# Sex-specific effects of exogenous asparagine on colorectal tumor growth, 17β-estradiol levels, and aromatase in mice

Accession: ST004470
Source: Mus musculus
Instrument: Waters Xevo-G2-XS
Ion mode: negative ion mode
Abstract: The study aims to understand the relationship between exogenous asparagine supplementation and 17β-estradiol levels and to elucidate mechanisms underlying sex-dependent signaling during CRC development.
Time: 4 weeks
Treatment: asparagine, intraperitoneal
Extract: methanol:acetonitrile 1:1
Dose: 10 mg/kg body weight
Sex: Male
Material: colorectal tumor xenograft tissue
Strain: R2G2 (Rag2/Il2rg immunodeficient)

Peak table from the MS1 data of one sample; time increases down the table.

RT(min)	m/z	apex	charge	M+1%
0.90	237.110	1.1e3	-	-
0.90	778.512	6.8e3	1	49
0.90	229.037	9.6e2	-	-
0.90	235.131	9.4e2	-	-
0.90	300.263	8.7e2	-	-
0.91	673.489	2.6e3	-	-
0.91	369.296	1.3e3	-	-
0.91	270.212	1.1e3	-	-
0.92	822.534	2.2e3	-	-
0.92	185.011	1.6e3	-	-
0.92	243.196	2.6e3	-	-
0.92	215.127	1.6e3	-	-
0.92	163.894	1.0e3	-	-
0.93	78.918	3.3e3	-	-
0.93	583.255	2.1e3	-	-
0.93	763.534	1.5e3	-	-
0.93	182.823	1.5e3	-	-
0.93	730.554	1.3e3	-	-
0.93	584.524	1.1e3	-	-
0.93	300.258	8.8e2	-	-
0.93	140.984	2.6e3	-	-
0.93	205.121	1.3e3	-	-
0.94	750.535	1.4e3	-	-
0.94	115.074	1.2e3	-	-
0.94	80.916	5.4e3	-	-
0.94	243.193	3.0e3	-	-
0.94	291.171	2.6e3	-	-
0.94	728.549	2.1e3	-	-
0.94	675.492	1.2e3	-	-
0.95	804.564	1.0e3	-	-
0.95	270.215	9.7e2	-	-
0.96	892.635	9.4e2	-	-
0.96	135.970	1.5e3	-	-
0.98	727.527	2.2e3	-	-
0.98	618.426	9.7e2	1	53
0.98	653.509	1.3e3	-	-
0.98	225.186	1.2e3	-	-
0.98	249.146	1.2e3	-	-
0.98	245.138	1.1e3	-	-
0.98	584.257	9.4e2	-	-
0.99	743.483	3.3e3	-	-
0.99	726.534	1.8e3	-	-
0.99	237.110	1.3e3	-	-
0.99	599.492	9.1e2	-	-
0.99	616.434	9.0e2	-	-
0.99	792.497	1.4e3	-	-
0.99	217.141	9.0e2	-	-
1.00	798.528	1.4e3	-	-
1.00	891.632	1.4e3	-	-
1.01	165.893	1.0e3	-	-
1.01	233.151	1.5e3	-	-
1.01	245.135	9.6e2	-	-
1.03	284.264	2.5e3	-	-
1.03	229.179	1.0e3	-	-
1.03	326.186	9.3e2	-	-
1.03	751.519	8.8e2	-	-
1.03	673.498	3.9e3	1	54
1.03	821.530	2.9e3	-	-
1.03	725.504	2.2e3	-	-
1.03	786.512	1.2e3	-	-
1.04	738.508	4.9e3	-	-
1.04	169.085	1.9e3	-	-
1.04	729.537	1.3e3	-	-
1.04	238.070	1.1e3	-	-
1.04	654.513	8.8e2	-	-
1.04	723.485	2.5e3	-	-
1.04	228.120	1.7e3	-	-
1.04	629.506	1.6e3	-	-
1.04	310.173	1.6e3	-	-
1.04	159.063	1.3e3	-	-
1.04	404.263	1.0e3	-	-
1.04	708.645	1.0e3	-	-
1.04	402.247	9.9e2	-	-
1.04	337.203	9.9e2	-	-
1.05	243.196	3.0e3	1	20
1.05	217.144	1.1e3	-	-
1.05	235.131	1.1e3	-	-
1.06	241.071	2.4e3	-	-
1.06	700.523	2.2e3	-	-
1.06	273.131	1.3e3	-	-
1.06	145.049	1.9e3	-	-
1.06	166.015	1.3e3	-	-
1.07	599.492	1.1e3	-	-
1.07	236.103	4.8e3	-	-
1.07	766.542	1.4e3	-	-
1.07	777.552	1.2e3	-	-
1.07	257.104	9.1e2	-	-
1.07	266.151	8.8e2	-	-
1.07	381.229	8.8e2	-	-
1.08	674.497	2.1e3	-	-
1.08	79.956	1.5e3	-	-
1.08	764.543	3.3e3	-	-
1.08	272.228	2.1e3	-	-
1.08	220.145	1.4e3	-	-
1.08	397.228	1.2e3	-	-
1.08	337.203	1.0e3	-	-
1.09	743.494	2.6e3	-	-
1.09	254.219	1.8e3	-	-
1.09	228.123	1.7e3	-	-
1.09	237.107	1.1e3	-	-
